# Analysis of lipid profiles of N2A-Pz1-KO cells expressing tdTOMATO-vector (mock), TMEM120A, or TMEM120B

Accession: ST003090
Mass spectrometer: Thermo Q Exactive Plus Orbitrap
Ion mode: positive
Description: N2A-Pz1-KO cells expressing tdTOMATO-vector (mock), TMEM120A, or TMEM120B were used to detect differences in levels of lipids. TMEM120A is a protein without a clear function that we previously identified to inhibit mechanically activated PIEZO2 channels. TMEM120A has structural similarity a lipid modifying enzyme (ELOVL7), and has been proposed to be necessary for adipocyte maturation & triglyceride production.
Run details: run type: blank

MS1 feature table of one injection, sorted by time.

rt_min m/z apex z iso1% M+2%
12.00 508.4566 2.1e4 - - -
12.02 456.2264 2.5e4 - - -
12.02 706.0673 1.5e4 - - -
12.02 564.9172 1.4e4 - - -
12.02 547.4910 1.4e4 - - -
12.03 445.4147 1.5e4 - - -
12.03 425.3030 1.4e4 - - -
12.04 554.1924 4.6e4 1 33 -
12.04 546.4874 2.9e4 - - -
12.04 580.2274 1.9e4 - - -
12.04 615.4653 1.7e4 - - -
12.04 584.4725 1.5e4 - - -
12.06 411.3825 3.4e4 - - -
12.06 371.3705 2.8e4 - - -
12.06 375.3227 2.3e4 - - -
12.08 334.3072 3.7e4 - - -
12.08 451.3751 2.5e4 - - -
12.08 380.2916 2.4e4 - - -
12.09 568.4201 1.6e4 - - -
12.09 340.2476 1.3e4 - - -
12.10 427.2812 3.2e4 - - -
12.11 379.3540 4.5e4 - - -
12.11 614.4618 4.1e4 - - -
12.11 313.3287 3.7e4 - - -
12.11 556.4414 1.8e4 - - -
12.12 640.1938 2.1e4 - - -
12.12 567.9139 1.6e4 - - -
12.12 716.5296 1.4e4 - - -
12.13 426.4298 3.1e4 - - -
12.13 441.4408 2.2e4 - - -
12.13 335.1991 1.9e4 - - -
12.13 365.2358 1.6e4 - - -
12.14 562.4071 3.7e4 - - -
12.14 335.3303 2.0e4 - - -
12.14 763.1793 1.8e4 - - -
12.14 422.3623 1.8e4 - - -
12.14 399.3937 1.5e4 - - -
12.14 374.1956 1.3e4 - - -
12.15 445.3003 2.3e4 - - -
12.15 446.2490 1.9e4 - - -
12.15 414.1122 1.4e4 - - -
12.16 412.4141 4.8e4 - - -
12.16 376.3176 3.9e4 - - -
12.16 430.4247 2.6e4 - - -
12.16 405.3331 2.1e4 - - -
12.16 446.4191 2.0e4 - - -
12.16 450.2548 1.8e4 - - -
12.16 335.1643 1.7e4 - - -
12.16 442.3368 1.6e4 - - -
12.16 374.3029 1.6e4 - - -
12.16 469.4027 1.6e4 - - -
12.16 931.2747 1.5e4 - - -
12.16 378.2950 1.5e4 - - -
12.17 391.3173 1.8e4 - - -
12.17 583.9204 1.8e4 - - -
12.17 357.3551 1.7e4 - - -
12.17 451.9082 1.6e4 - - -
12.17 358.2579 1.5e4 - - -
12.17 390.3206 1.5e4 - - -
12.17 326.2685 1.4e4 - - -
12.17 355.3676 3.4e4 - - -
12.17 464.4303 2.8e4 - - -
12.17 619.9781 2.2e4 - - -
12.17 340.2321 1.5e4 - - -
12.17 354.2479 1.4e4 - - -
12.17 512.4666 1.3e4 - - -
12.18 386.2716 5.4e4 - - -
12.18 303.3038 2.6e4 - - -
12.18 302.1955 2.1e4 - - -
12.18 881.2792 2.0e4 - - -
12.18 421.3282 1.7e4 - - -
12.18 529.8880 1.7e4 - - -
12.18 678.0356 1.6e4 - - -
12.18 429.3720 1.6e4 - - -
12.18 335.2785 1.4e4 - - -
12.19 921.3285 4.4e4 1 88 49
12.19 388.4140 3.7e4 - - -
12.19 440.4454 3.5e4 - - -
12.19 349.2146 3.3e4 - - -
12.19 648.0097 2.6e4 - - -
12.19 427.4525 2.4e4 - - -
12.19 500.3210 2.1e4 - - -
12.19 490.2639 1.9e4 - - -
12.19 437.4454 1.4e4 - - -
12.19 465.2952 1.4e4 - - -
12.20 377.3002 4.4e4 - - -
12.20 426.2626 2.0e4 - - -
12.20 818.1908 1.9e4 - - -
12.20 568.3471 1.5e4 - - -
12.21 418.3882 3.6e4 - - -
12.21 398.3624 2.0e4 - - -
12.21 432.2797 2.0e4 - - -
12.21 568.3566 1.6e4 - - -
12.21 372.3829 1.5e4 - - -
12.22 385.3303 4.2e4 - - -
12.22 407.3124 3.7e4 - - -
12.22 386.3621 3.0e4 - - -
12.22 582.4353 3.0e4 - - -
12.22 460.4349 2.8e4 - - -
12.22 857.2036 2.5e4 - - -
12.22 351.3613 2.4e4 - - -
12.22 435.3437 2.3e4 - - -
12.22 414.2194 2.2e4 - - -
12.22 567.9124 2.2e4 - - -
12.22 470.4197 2.0e4 - - -
12.22 309.3146 1.9e4 - - -
12.22 441.2824 1.9e4 - - -
12.22 325.2155 1.8e4 - - -
12.22 457.4072 1.7e4 - - -
12.22 907.3130 1.5e4 - - -
12.22 416.1090 1.5e4 - - -
12.23 920.3274 5.4e4 - - -
12.23 373.2487 5.3e4 - - -
12.23 646.0095 5.2e4 - - -
12.23 344.2270 3.5e4 - - -
12.23 388.2532 3.3e4 - - -
12.23 347.2913 2.5e4 - - -
12.23 762.1789 2.4e4 - - -
12.23 706.0670 2.1e4 - - -
12.23 435.0400 1.7e4 - - -
12.23 330.2632 1.5e4 - - -
12.23 383.2460 1.3e4 - - -
12.23 412.2479 4.8e4 - - -
12.23 855.2048 4.3e4 - - -
12.23 493.2479 3.5e4 - - -
12.23 607.9573 2.6e4 - - -
12.23 584.4722 2.1e4 - - -
12.23 535.2017 2.0e4 - - -
12.23 423.2004 1.9e4 - - -
12.23 449.3216 1.4e4 - - -
12.23 476.3212 1.4e4 - - -
12.24 421.2002 5.3e4 - - -
12.24 475.3815 3.1e4 - - -
12.24 464.3481 3.0e4 - - -
12.24 385.3860 3.0e4 - - -
12.24 417.2990 2.9e4 - - -
12.24 780.6698 2.2e4 - - -
12.24 374.2764 2.1e4 - - -
12.24 381.2165 2.1e4 - - -
12.24 314.3410 1.8e4 - - -
12.24 378.2949 1.8e4 - - -
12.24 359.2055 1.6e4 - - -
12.25 341.3510 4.6e4 - - -
12.25 358.3308 3.5e4 - - -
12.25 635.4948 2.6e4 - - -
12.25 802.6517 2.3e4 - - -
12.25 436.2534 2.2e4 - - -
12.25 480.2135 2.1e4 - - -
12.25 906.3117 2.0e4 - - -
12.25 425.3381 2.0e4 - - -
12.25 354.3440 1.9e4 - - -
12.25 504.4038 1.8e4 - - -
12.25 323.2186 1.8e4 - - -
12.25 498.4507 1.6e4 - - -
12.25 338.1429 1.5e4 - - -
12.26 523.2986 5.1e4 1 43 -
12.26 481.2915 4.6e4 - - -
12.26 459.3124 3.8e4 - - -
12.26 355.3200 2.7e4 - - -
12.26 318.1905 2.3e4 - - -
12.26 350.2167 1.9e4 - - -
12.26 345.2156 1.8e4 - - -
12.26 397.3893 1.7e4 - - -
12.27 459.2761 4.3e4 - - -
12.27 371.1004 3.0e4 - - -
12.27 856.2055 2.9e4 - - -
12.27 483.2582 2.6e4 - - -
12.27 778.6305 2.2e4 - - -
12.27 394.2427 2.0e4 - - -
12.27 442.4246 2.0e4 - - -
12.27 386.3256 1.7e4 - - -
12.27 446.2488 1.7e4 - - -
12.28 363.2280 2.6e4 - - -
12.28 385.3455 2.6e4 - - -
12.28 461.3127 2.3e4 - - -
12.28 382.2791 1.8e4 - - -
12.28 528.4248 1.6e4 - - -
12.29 368.2637 5.3e4 - - -
12.29 359.2938 4.6e4 - - -
12.29 818.1908 2.6e4 - - -
12.29 546.4626 2.5e4 - - -
12.29 313.2340 1.9e4 - - -
12.29 496.2225 1.7e4 - - -
12.29 380.2914 1.6e4 - - -
12.29 611.9515 2.4e4 - - -
12.29 452.3211 2.3e4 - - -
12.29 388.2680 2.0e4 - - -
12.29 426.3052 1.7e4 - - -
12.29 343.3197 1.4e4 - - -
12.30 456.4040 4.4e4 - - -
12.30 302.1955 2.0e4 - - -
12.30 340.3563 1.7e4 - - -
12.30 305.2442 1.7e4 - - -
12.30 538.8804 1.7e4 - - -
12.30 396.2582 1.4e4 - - -
12.30 317.3237 1.4e4 - - -
12.31 468.4768 4.1e4 - - -
12.31 391.3540 2.4e4 - - -
12.31 554.3313 2.1e4 - - -
12.31 350.3410 1.8e4 - - -
12.31 438.2901 1.6e4 - - -
12.31 614.4824 1.6e4 - - -
12.31 590.9480 1.5e4 - - -
12.31 413.4175 1.4e4 - - -
12.31 315.2522 1.4e4 - - -
12.32 719.2251 3.6e4 - - -
12.32 501.3888 2.7e4 - - -
12.32 309.2028 1.8e4 - - -
12.32 518.4197 1.6e4 - - -
12.32 358.2579 1.4e4 - - -
12.32 384.3463 1.3e4 - - -
12.32 448.2898 1.3e4 - - -
12.33 400.3779 3.8e4 - - -
12.33 374.2525 2.2e4 - - -
12.33 410.2398 1.7e4 - - -
12.34 389.3381 3.8e4 - - -
12.34 360.1494 2.7e4 - - -
12.34 671.2413 1.9e4 - - -
12.34 399.2352 1.8e4 - - -
12.34 381.2164 1.5e4 - - -
12.35 407.3488 3.8e4 - - -
12.35 392.2634 3.2e4 - - -
12.35 342.3074 2.8e4 - - -
12.35 330.2997 2.7e4 - - -
12.35 327.0774 2.2e4 - - -
12.35 469.4799 1.9e4 - - -
12.35 366.3723 1.8e4 - - -
12.35 321.1835 1.7e4 - - -
12.35 564.9165 1.6e4 - - -
12.35 442.3366 1.6e4 - - -
12.36 380.2540 2.2e4 - - -
12.36 517.2110 1.5e4 - - -
12.36 332.2790 2.2e4 - - -
12.36 422.3830 1.5e4 - - -
12.37 420.4038 3.7e4 - - -
12.37 508.5808 2.4e4 - - -
12.37 450.8723 2.3e4 - - -
12.37 460.4350 1.8e4 - - -
12.37 790.1596 1.7e4 - - -
12.37 316.2475 1.7e4 - - -
12.37 778.6306 1.5e4 - - -
12.38 670.2404 3.8e4 - - -
12.38 417.2459 1.7e4 - - -
12.39 357.3356 3.2e4 - - -
12.39 487.4463 2.1e4 - - -
12.39 322.2581 1.8e4 - - -
12.39 436.2393 1.4e4 - - -
12.39 643.4386 1.4e4 - - -
12.39 326.3129 1.3e4 - - -
12.40 484.4715 3.0e4 - - -
12.41 394.2426 1.6e4 - - -
12.41 395.3126 1.4e4 - - -
12.42 712.5132 2.7e4 - - -
12.42 568.3470 1.7e4 - - -
12.42 318.1905 1.6e4 - - -
12.42 436.2533 1.5e4 - - -
12.42 642.4352 3.8e4 - - -
12.42 326.3411 2.0e4 - - -
12.42 376.3778 1.8e4 - - -
12.42 398.3621 1.4e4 - - -
12.43 535.8827 2.0e4 - - -
12.43 593.9049 1.6e4 - - -
12.43 538.8807 1.3e4 - - -
12.44 437.3592 2.1e4 - - -
12.44 388.2684 1.9e4 - - -
12.44 458.2743 1.6e4 - - -
12.44 392.2270 1.6e4 - - -
12.44 324.2739 1.6e4 - - -
12.44 350.2168 1.4e4 - - -
12.44 713.5164 1.4e4 - - -
12.45 457.2708 3.1e4 - - -
12.45 451.3605 2.9e4 - - -
12.45 590.5973 2.3e4 - - -
12.45 554.1930 1.6e4 - - -
12.46 363.2293 2.1e4 - - -
12.46 628.4976 1.6e4 - - -
12.46 421.3646 1.6e4 - - -
12.46 579.9260 1.6e4 - - -
12.46 449.3593 1.5e4 - - -
12.46 446.2377 1.3e4 - - -
12.47 466.3794 3.4e4 - - -
12.47 547.4379 2.3e4 - - -
12.47 446.3985 1.7e4 - - -
12.47 684.3948 1.6e4 - - -
12.47 425.2138 1.5e4 - - -
12.47 640.5862 1.5e4 - - -
12.47 370.2944 1.4e4 - - -
12.47 407.0090 1.3e4 - - -
12.47 529.8878 1.3e4 - - -
12.47 436.2394 1.3e4 - - -
12.48 327.0774 1.4e4 - - -
12.48 726.5287 1.4e4 - - -
12.48 363.1951 1.3e4 - - -
12.48 340.2475 1.3e4 - - -
12.49 477.3680 2.6e4 - - -
12.49 410.3316 2.3e4 - - -
12.49 326.2320 1.5e4 - - -
12.49 501.4702 1.4e4 - - -
12.49 337.3288 1.4e4 - - -
12.49 373.2190 1.4e4 - - -
12.49 410.2400 1.8e4 - - -
12.50 688.1777 4.6e4 - - -
12.50 397.3670 2.4e4 - - -
12.50 487.4544 2.2e4 - - -
12.50 315.2524 1.3e4 - - -
12.51 443.3036 4.3e4 - - -
12.51 442.4248 2.6e4 - - -
12.51 509.4293 2.1e4 - - -
12.51 595.9451 2.1e4 - - -
12.51 412.3778 1.6e4 - - -
12.51 435.0402 1.5e4 - - -
12.51 302.2320 1.4e4 - - -
12.51 451.9082 1.4e4 - - -
12.52 400.2874 1.8e4 - - -
12.52 365.3772 1.5e4 - - -
12.52 380.2539 1.5e4 - - -
12.53 450.2548 1.6e4 - - -
12.53 425.3981 1.4e4 - - -
12.54 309.3145 3.3e4 - - -
12.54 689.1781 2.2e4 - - -
12.54 432.4038 1.9e4 - - -
12.54 384.3464 1.5e4 - - -
12.55 486.4509 5.2e4 - - -
12.55 955.2982 2.4e4 1 68 -
12.55 417.3354 1.4e4 - - -
12.55 823.6029 3.1e4 - - -
12.55 930.2629 2.9e4 - - -
12.55 371.2940 2.8e4 - - -
12.55 762.1789 2.1e4 - - -
12.55 498.4874 1.6e4 - - -
12.56 443.3918 1.6e4 - - -
12.56 335.2785 1.4e4 - - -
12.57 343.1308 1.7e4 - - -
12.57 316.2476 1.4e4 - - -
12.57 323.3302 1.3e4 - - -
12.57 446.3832 1.3e4 - - -
12.58 994.3468 4.3e4 1 88 84
12.58 594.4720 2.0e4 - - -
12.58 599.4274 1.9e4 - - -
12.58 304.2840 1.9e4 - - -
12.58 364.3414 1.7e4 - - -
12.58 824.6060 1.4e4 - - -
12.58 938.2839 1.3e4 - - -
12.58 458.4560 1.3e4 - - -
12.59 439.3184 1.8e4 - - -
12.59 929.2241 1.8e4 - - -
12.59 394.2430 1.7e4 - - -
12.59 410.3987 1.4e4 - - -
12.60 442.3885 4.8e4 - - -
12.60 416.1092 1.4e4 - - -
12.60 397.3822 1.4e4 - - -
12.60 394.3753 1.4e4 - - -
12.60 476.3212 1.3e4 - - -
12.61 371.3513 5.6e4 - - -
12.61 326.2321 1.6e4 - - -
12.61 377.3013 1.3e4 - - -
12.61 400.3495 4.2e4 - - -
12.61 318.1906 1.6e4 - - -
12.61 327.0775 1.4e4 - - -
12.61 388.2686 1.3e4 - - -
12.62 480.4768 2.5e4 1 37 -
12.63 409.3135 2.2e4 - - -
12.63 456.3158 2.0e4 - - -
12.63 554.4407 1.5e4 - - -
12.63 317.3238 1.5e4 - - -
12.63 566.5864 1.4e4 - - -
12.63 442.3367 1.4e4 - - -
12.63 490.2640 1.4e4 - - -
12.63 618.9793 1.3e4 - - -
12.63 363.2259 1.3e4 - - -
12.64 526.5186 1.4e4 - - -
12.66 504.3675 1.5e4 - - -
12.66 359.2057 1.3e4 - - -
12.67 435.0402 1.5e4 - - -
12.68 451.9082 1.6e4 - - -
12.68 593.9053 1.5e4 - - -
12.68 435.3372 1.4e4 - - -
12.68 389.2145 2.3e4 - - -
12.68 501.4702 1.7e4 - - -
12.69 332.2961 1.3e4 - - -
12.70 414.3936 2.3e4 - - -
12.70 331.0016 1.6e4 - - -
12.70 376.3779 1.4e4 - - -
12.71 349.3459 1.7e4 - - -
12.71 417.3355 1.6e4 - - -
12.71 446.2377 1.5e4 - - -
12.71 517.2112 1.5e4 - - -
12.73 331.2991 3.1e4 - - -
12.73 585.4834 1.8e4 - - -
12.73 408.3909 1.7e4 - - -
12.73 435.3591 1.6e4 - - -
12.73 332.2918 1.4e4 - - -
12.73 463.3753 1.3e4 - - -
12.74 702.2125 5.2e4 1 58 40
12.74 494.4925 3.9e4 1 41 -
12.74 368.2341 3.0e4 - - -
12.74 424.2966 2.8e4 - - -
12.74 452.4456 2.5e4 - - -
12.74 536.4792 1.8e4 - - -
12.74 522.4634 1.5e4 - - -
